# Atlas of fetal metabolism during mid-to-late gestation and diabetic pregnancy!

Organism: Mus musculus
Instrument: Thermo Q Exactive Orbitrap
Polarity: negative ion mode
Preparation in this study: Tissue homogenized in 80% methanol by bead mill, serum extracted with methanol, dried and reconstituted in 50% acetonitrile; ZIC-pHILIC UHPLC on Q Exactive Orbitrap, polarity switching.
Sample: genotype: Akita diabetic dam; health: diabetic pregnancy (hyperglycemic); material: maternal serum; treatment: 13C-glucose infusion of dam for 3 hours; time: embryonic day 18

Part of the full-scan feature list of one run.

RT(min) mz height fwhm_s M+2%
12.63 156.076 7.8e4 20 -
12.63 373.064 7.4e4 26 -
12.63 211.059 7.0e4 26 -
12.63 467.173 7.0e4 20 -
12.63 565.289 6.8e4 20 -
12.63 619.302 5.6e4 16 -
12.63 385.170 5.3e4 20 -
12.63 362.146 4.1e4 33 -
12.63 355.054 4.0e4 30 -
12.63 489.155 3.4e4 26 -
12.63 717.418 3.4e4 13 -
12.63 641.284 3.2e4 16 -
12.63 583.325 3.1e4 13 -
12.63 184.934 3.1e4 40 -
12.63 558.301 3.0e4 20 -
12.63 295.041 2.7e4 30 -
12.63 407.152 2.7e4 20 -
12.63 407.047 2.4e4 30 -
12.63 190.991 2.4e4 50 -
12.63 547.175 2.0e4 16 -
12.63 739.401 1.9e4 13 -
12.63 104.998 1.9e4 154 -
12.63 329.070 1.9e4 23 -
12.63 435.167 1.8e4 16 -
12.63 529.165 1.8e4 13 -
12.63 587.271 1.8e4 13 -
12.63 94.969 1.7e4 30 -
12.63 433.172 1.7e4 13 -
12.63 569.157 1.6e4 13 -
12.63 321.084 1.4e4 20 -
12.63 629.123 1.4e4 20 -
12.63 176.113 1.3e4 13 -
12.63 663.266 1.3e4 13 -
12.63 187.096 1.3e4 309 -
12.69 235.078 1.7e5 30 -
12.69 293.062 1.6e5 33 -
12.69 94.991 1.2e5 67 -
12.69 178.058 1.1e5 26 -
12.69 182.897 1.0e5 67 -
12.69 182.991 9.6e4 81 -
12.69 173.043 9.5e4 23 -
12.69 251.093 4.0e4 23 -
12.69 173.161 2.6e4 20 -
12.69 485.024 2.2e4 26 -
12.69 114.054 2.1e4 319 -
12.69 173.109 2.1e4 30 -
12.69 184.968 1.7e4 13 -
12.69 417.028 1.7e4 33 -
12.69 173.114 1.7e4 26 -
12.69 273.060 1.6e4 26 -
12.69 387.112 1.5e4 26 -
12.69 511.136 1.4e4 20 -
12.69 331.018 1.3e4 26 -
12.74 183.030 8.1e4 43 -
12.74 301.049 6.8e4 36 -
12.74 315.044 5.0e4 36 -
12.74 451.041 4.7e4 30 -
12.74 455.012 2.8e4 33 -
12.74 213.083 1.9e4 23 -
12.74 337.026 1.7e4 30 -
12.74 317.023 1.6e4 30 -
12.74 372.068 1.5e4 26 -
12.74 196.082 1.4e4 16 -
12.74 450.045 1.3e4 23 -
12.80 476.994 1.9e4 33 -
12.85 186.964 1.8e4 126 -
12.91 182.930 4.1e4 20 -
12.91 164.982 3.8e4 81 -
12.91 302.927 1.7e4 84 -
12.96 198.953 1.8e5 147 -
12.96 317.872 3.9e4 20 -
12.96 199.952 2.4e4 109 -
12.96 360.867 1.6e4 63 -
13.02 94.991 1.5e5 20 -
13.02 258.920 1.1e5 168 -
13.02 280.902 2.8e4 122 -
13.02 380.904 2.2e4 95 -
13.02 335.901 1.8e4 158 -
13.02 196.974 1.7e4 13 -
13.08 187.118 5.2e5 21 -
13.08 220.935 9.5e4 105 -
13.08 209.100 9.1e4 21 -
13.08 114.931 8.7e4 17 -
13.08 134.918 3.9e4 14 -
13.08 184.985 2.7e4 24 -
13.08 307.078 2.2e4 28 -
13.08 163.986 2.1e4 72 -
13.08 249.093 2.1e4 21 -
13.08 174.910 2.0e4 14 -
13.08 285.096 1.8e4 21 -
13.08 113.935 1.6e4 14 -
13.08 286.901 1.6e4 14 -
13.08 264.942 1.6e4 59 -
13.08 198.965 1.3e4 165 -
13.13 242.960 2.3e4 92 -
13.13 300.901 2.0e4 94 -
13.19 276.931 1.1e5 158 -
13.19 320.894 5.7e4 123 -
13.19 260.928 2.9e4 112 -
13.19 160.968 2.2e4 144 -
13.19 360.886 2.0e4 200 -
13.19 94.969 1.8e4 53 -
13.26 298.912 1.2e5 119 -
13.26 197.956 4.6e4 144 -
13.26 297.916 3.2e4 115 -
13.26 219.939 2.8e4 125 -
13.26 400.859 1.7e4 63 -
13.31 358.879 2.9e4 101 -
13.31 259.919 2.0e4 165 -
13.31 398.871 2.0e4 137 -
13.31 234.982 1.8e4 213 -
13.31 319.898 1.7e4 101 -
13.37 183.028 7.9e4 25 -
13.37 118.950 7.2e4 199 -
13.37 257.924 3.1e4 144 -
13.37 275.934 3.0e4 87 -
13.37 216.927 2.6e4 112 -
13.37 286.012 2.2e4 175 -
13.43 254.980 2.3e5 21 -
13.43 182.936 9.7e4 124 -
13.43 182.987 8.1e4 74 -
13.43 336.897 6.3e4 172 -
13.43 184.932 3.1e4 84 -
13.43 288.986 2.8e4 21 -
13.43 185.026 2.5e4 39 -
13.43 232.975 1.8e4 21 -
13.43 378.878 1.6e4 66 -
13.43 270.975 1.6e4 18 -
13.55 196.927 3.4e4 172 -
13.61 136.960 3.9e4 193 -
13.61 180.951 2.0e4 199 -
13.61 337.897 1.6e4 155 -
13.67 182.898 8.2e4 67 -
13.67 214.938 1.5e4 172 -
13.67 182.998 1.4e4 28 -
13.78 380.831 2.7e4 28 -
13.78 191.048 1.7e4 67 -
13.78 388.818 1.5e4 18 -
13.78 190.949 1.4e4 57 -
13.84 260.873 2.6e5 21 -
13.84 398.822 1.6e5 18 -
13.84 118.941 9.1e4 21 -
13.84 282.854 8.4e4 21 -
13.84 358.836 4.3e4 21 -
13.84 420.804 3.9e4 21 -
13.84 358.849 3.5e4 18 -
13.84 378.842 3.1e4 21 -
13.84 198.907 2.7e4 18 -
13.84 276.846 2.3e4 21 -
13.84 322.847 2.2e4 21 -
13.84 442.786 2.1e4 18 -
13.84 342.863 2.1e4 21 -
13.84 471.959 2.1e4 21 -
13.84 240.895 2.0e4 18 -
13.84 280.859 1.9e4 21 -
13.84 402.813 1.8e4 18 -
13.84 298.828 1.6e4 14 -
13.84 400.824 1.3e4 18 -
13.90 234.912 1.5e4 57 -
13.90 316.868 1.5e4 14 -
13.96 158.924 2.0e5 21 -
13.96 252.923 4.0e4 42 -
13.96 438.815 2.7e4 21 -
13.96 291.082 2.0e4 32 -
14.01 340.838 2.5e5 21 -
14.01 362.820 8.4e4 21 -
14.01 183.030 7.1e4 42 -
14.01 384.802 2.5e4 21 -
14.01 356.812 2.2e4 18 -
14.01 551.925 1.9e4 21 -
14.01 460.797 1.8e4 18 -
14.01 360.825 1.8e4 21 -
14.01 320.861 1.7e4 18 -
14.01 378.794 1.6e4 14 -
14.01 438.802 1.4e4 14 -
14.08 270.007 4.9e4 21 -
14.14 184.060 1.5e4 280 -
14.14 478.789 1.4e4 28 -
14.19 183.027 8.0e4 14 -
14.19 408.889 2.2e4 158 -
14.19 95.003 1.7e4 39 -
14.25 411.088 1.7e4 113 -
14.31 182.996 2.9e4 60 -
14.37 310.901 1.4e4 109 -
14.43 183.030 6.7e4 18 -
14.43 167.056 5.4e4 385 -
14.43 156.087 3.9e4 35 -
14.43 185.028 2.2e4 63 -
14.49 330.912 1.8e4 158 -
14.55 170.995 5.8e4 200 -
14.60 307.994 1.4e4 190 -
14.66 325.183 1.9e4 285 -
14.66 343.062 1.7e4 137 -
14.66 388.890 1.7e4 116 -
14.66 372.913 1.3e4 123 -
14.72 94.982 1.4e4 38 -
14.78 173.956 6.5e4 124 -
14.78 194.939 4.1e4 176 -
14.78 184.891 1.8e4 42 -
14.84 154.946 7.9e4 127 -
